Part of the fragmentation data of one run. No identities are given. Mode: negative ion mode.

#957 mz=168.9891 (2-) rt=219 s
62.748 11
64.290 9
72.886 10
73.589 10
79.489 10
168.990 100
178.033 12
186.011 11

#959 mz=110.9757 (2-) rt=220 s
79.957 8
80.965 2
95.952 2
110.976 100

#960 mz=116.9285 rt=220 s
99.926 12
116.929 100

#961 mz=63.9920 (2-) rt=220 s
63.992 100

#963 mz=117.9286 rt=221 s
53.969 1
100.926 7
103.954 1
117.929 100

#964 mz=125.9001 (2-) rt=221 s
52.372 1
59.568 1
63.717 1
63.906 1
81.700 1
91.632 1
110.760 1
112.821 1
123.430 1
125.900 100

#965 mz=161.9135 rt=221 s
115.921 100
161.914 25

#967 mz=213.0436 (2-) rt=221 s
75.154 3
80.323 2
87.877 2
91.634 2
96.960 44
103.204 2
106.964 2
115.150 3
116.079 3
121.347 3
162.263 2
175.904 3
198.739 3
213.044 100

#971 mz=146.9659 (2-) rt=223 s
61.988 100
146.966 2

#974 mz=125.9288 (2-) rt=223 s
59.650 2
60.817 1
61.439 2
62.501 2
65.555 1
68.023 2
68.509 2
74.030 2
89.781 2
96.602 2
102.445 2
116.882 2
121.486 2
125.929 100

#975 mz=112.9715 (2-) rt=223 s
51.664 1
61.364 1
68.995 13
79.351 1
81.953 9
90.524 1
91.633 1
97.948 2
103.601 1
109.107 1
112.972 100
121.765 1
123.328 1
124.640 1

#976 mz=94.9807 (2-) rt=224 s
54.135 1
63.618 1
73.203 1
79.957 24
94.981 100
111.717 1

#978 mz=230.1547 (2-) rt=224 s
70.231 1
76.966 1
77.448 1
96.483 1
121.022 1
123.456 2
133.251 1
134.481 2
138.240 1
148.408 1
177.899 2
184.614 2
196.481 2
230.155 100

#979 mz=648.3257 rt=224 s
61.988 100
104.058 8
144.857 9
183.077 9
218.796 8
221.085 8
235.840 9
264.302 8
271.868 9
286.928 9
308.144 10
319.901 10
332.240 10
354.781 10

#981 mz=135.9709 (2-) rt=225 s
79.957 1
80.965 7
81.581 1
91.265 1
92.299 1
105.960 3
109.942 3
123.230 1
135.971 100
146.959 1

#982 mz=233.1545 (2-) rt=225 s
233.028 1
233.155 100

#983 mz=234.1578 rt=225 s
234.158 100

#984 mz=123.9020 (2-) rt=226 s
58.559 1
59.312 1
62.049 1
63.221 1
64.799 1
88.553 1
91.633 1
99.502 1
123.902 100
127.185 1
128.086 1
135.801 1
137.338 1
141.559 1

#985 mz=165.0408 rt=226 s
74.990 2
93.001 2
121.030 2
149.010 100
165.041 37

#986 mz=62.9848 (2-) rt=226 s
62.985 100
62.992 32

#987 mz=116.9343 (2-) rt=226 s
73.029 6
85.356 5
99.926 100

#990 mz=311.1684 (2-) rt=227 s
82.934 4
117.274 4
121.569 4
146.040 4
153.581 4
202.867 4
216.231 4
232.741 4
264.092 5
265.963 4
284.917 4
291.087 5
302.095 4
311.169 100

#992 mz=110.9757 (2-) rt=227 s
79.957 9
80.965 1
95.952 2
110.976 100

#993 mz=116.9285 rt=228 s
99.926 12
116.929 100

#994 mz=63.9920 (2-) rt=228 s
63.992 100

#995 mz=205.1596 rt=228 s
205.160 100

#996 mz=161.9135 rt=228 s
61.988 2
115.921 100
161.914 30

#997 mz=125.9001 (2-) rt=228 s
52.332 1
59.015 1
62.765 1
74.683 1
77.627 1
83.936 1
91.634 1
91.756 1
96.004 1
106.304 1
107.496 1
114.100 1
125.900 100
135.768 1

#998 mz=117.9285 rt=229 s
72.874 1
100.926 9
117.929 100

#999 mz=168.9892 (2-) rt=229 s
59.434 6
67.355 7
81.428 7
82.752 7
89.559 8
89.563 6
91.633 57
96.960 8
123.631 8
125.097 10
142.327 8
142.536 7
158.294 7
168.989 100

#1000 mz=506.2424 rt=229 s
61.988 100
85.011 6
263.165 6
374.689 6
485.983 7

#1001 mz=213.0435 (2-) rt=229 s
52.382 2
53.580 2
56.746 3
67.168 2
96.960 41
107.698 3
108.890 3
119.001 2
131.566 3
134.562 2
135.788 2
150.921 5
213.044 100
214.746 3

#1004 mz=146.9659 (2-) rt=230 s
61.988 100

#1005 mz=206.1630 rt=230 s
206.163 100

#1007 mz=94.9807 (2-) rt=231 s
57.167 1
72.307 1
74.391 1
74.860 1
79.386 1
79.957 24
82.528 1
84.281 1
94.981 100
98.618 1
99.606 1
102.659 1
102.932 1
109.853 1

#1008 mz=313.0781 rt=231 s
74.990 9
91.022 100
93.001 9

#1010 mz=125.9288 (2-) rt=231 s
51.914 3
64.528 3
65.861 2
69.263 3
70.291 3
72.251 2
84.801 3
91.633 20
93.646 3
102.970 3
112.135 3
116.656 3
118.350 3
125.929 100

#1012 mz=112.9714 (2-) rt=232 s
55.391 1
58.437 1
58.869 1
64.346 1
68.995 8
81.953 8
87.941 1
87.976 1
97.948 1
112.972 100

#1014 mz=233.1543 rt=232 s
57.914 1
62.961 1
70.929 1
90.862 1
106.060 1
155.965 1
162.923 1
173.212 1
233.155 100

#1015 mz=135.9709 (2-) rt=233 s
79.957 1
80.965 6
105.960 2
108.166 1
109.942 4
111.036 1
135.971 100
140.670 1

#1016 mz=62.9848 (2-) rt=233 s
62.985 100
62.992 31

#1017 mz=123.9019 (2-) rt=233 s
50.159 1
52.279 1
72.233 1
73.397 1
74.233 1
80.495 1
84.560 1
90.724 1
91.631 1
91.634 2
123.902 100
135.962 1
143.107 1

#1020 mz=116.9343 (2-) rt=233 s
99.926 100

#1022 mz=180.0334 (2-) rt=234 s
55.164 7
68.507 7
73.678 8
79.957 79
80.537 7
103.156 7
115.487 7
116.072 72
116.296 7
150.002 10
155.729 9
157.969 7
180.034 100
198.371 8

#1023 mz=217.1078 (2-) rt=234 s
62.773 4
65.294 5
65.526 5
65.848 4
66.714 6
87.045 6
94.817 5
117.947 5
131.035 100
137.024 32
143.709 6
153.746 6
159.066 11
217.109 49

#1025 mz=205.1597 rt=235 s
205.160 100

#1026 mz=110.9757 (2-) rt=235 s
79.957 10
80.965 2
95.952 2
110.976 100

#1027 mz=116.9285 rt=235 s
99.926 11
116.929 100

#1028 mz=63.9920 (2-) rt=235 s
63.992 100

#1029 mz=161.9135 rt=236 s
61.988 7
115.921 100
161.914 38

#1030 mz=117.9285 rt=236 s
93.968 1
100.926 11
114.868 1
117.929 100

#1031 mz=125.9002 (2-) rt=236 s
62.613 1
71.345 1
74.373 1
125.900 100
129.158 1

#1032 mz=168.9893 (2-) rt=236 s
50.986 7
51.010 9
56.877 8
58.094 7
64.703 9
65.169 7
78.639 8
81.671 9
84.458 8
91.633 15
96.731 8
104.212 10
135.045 9
168.989 100

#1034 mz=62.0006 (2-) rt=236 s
61.988 100

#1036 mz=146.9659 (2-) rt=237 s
61.988 100
146.966 3

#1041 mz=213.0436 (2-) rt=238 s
59.993 2
62.715 2
73.747 2
91.633 2
93.315 2
93.767 2
96.960 53
121.813 2
150.921 3
173.339 3
209.201 2
210.222 2
213.044 100
225.748 2

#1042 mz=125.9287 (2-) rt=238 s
55.835 2
58.728 2
59.482 2
64.420 2
67.352 2
73.315 2
97.090 2
102.765 2
119.271 3
120.595 2
125.929 100
143.936 2

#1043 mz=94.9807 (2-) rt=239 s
53.984 1
59.997 1
60.803 1
61.018 1
67.030 1
69.529 1
79.957 26
89.438 1
91.632 4
92.943 1
94.981 100
114.353 1

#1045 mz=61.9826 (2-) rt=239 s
61.988 100

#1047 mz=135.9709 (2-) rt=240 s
65.563 1
80.965 6
105.960 3
109.942 4
116.866 1
135.971 100

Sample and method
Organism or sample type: Mus musculus
Mass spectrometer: Thermo Exactive Plus Orbitrap
Method: HILIC, negative mode
Genotype: wild type
Time: 9 h
Material: bone marrow-derived macrophages
Treatment: cystine starvation
Sample: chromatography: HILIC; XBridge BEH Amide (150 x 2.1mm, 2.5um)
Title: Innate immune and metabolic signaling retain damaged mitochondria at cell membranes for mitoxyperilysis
